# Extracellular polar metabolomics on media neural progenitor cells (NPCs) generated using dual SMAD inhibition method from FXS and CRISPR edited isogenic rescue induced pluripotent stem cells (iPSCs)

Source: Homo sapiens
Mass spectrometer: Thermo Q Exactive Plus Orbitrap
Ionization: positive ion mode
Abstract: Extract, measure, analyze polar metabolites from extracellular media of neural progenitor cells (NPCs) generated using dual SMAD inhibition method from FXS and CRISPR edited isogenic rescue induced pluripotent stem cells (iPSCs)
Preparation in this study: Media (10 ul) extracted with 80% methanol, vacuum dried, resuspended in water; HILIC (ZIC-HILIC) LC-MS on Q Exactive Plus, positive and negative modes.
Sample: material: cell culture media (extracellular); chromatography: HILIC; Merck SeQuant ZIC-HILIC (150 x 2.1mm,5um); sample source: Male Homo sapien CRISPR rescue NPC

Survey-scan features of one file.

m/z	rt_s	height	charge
164.082	950	3.5e4	-
268.119	951	5.5e4	-
153.091	951	4.1e4	-
206.067	952	4.2e4	-
265.111	952	3.8e4	-
149.096	952	3.4e4	-
168.102	954	6.4e4	-
133.134	954	3.7e4	-
135.080	955	3.4e4	-
91.054	958	9.0e4	-
212.105	958	4.2e4	-
152.107	958	4.1e4	-
213.094	958	4.0e4	-
436.896	958	3.4e4	-
400.243	958	3.3e4	-
163.075	960	4.5e4	-
454.906	960	3.4e4	-
177.095	961	4.1e4	-
210.133	961	3.6e4	-
122.060	964	4.5e4	-
210.112	964	4.2e4	-
157.028	964	4.0e4	-
248.077	964	4.0e4	-
205.086	964	3.8e4	-
150.077	966	1.3e5	-
122.077	966	4.4e4	-
122.096	966	4.2e4	-
170.117	966	4.0e4	-
174.112	966	4.0e4	-
117.066	967	3.9e4	-
277.957	967	3.3e4	-
160.116	968	4.8e4	-
194.129	968	4.0e4	-
436.896	968	3.4e4	-
196.097	968	3.3e4	-
471.912	968	3.2e4	-
105.106	970	6.1e4	-
185.165	970	4.6e4	-
137.984	970	3.9e4	-
128.143	971	5.4e4	-
221.074	971	4.5e4	-
212.105	971	4.4e4	-
315.958	973	3.5e4	-
240.142	973	3.3e4	-
266.123	973	3.0e4	-
119.086	974	1.2e5	-
123.052	974	4.9e4	-
163.144	976	4.1e4	-
134.071	976	3.7e4	-
429.279	977	3.9e4	-
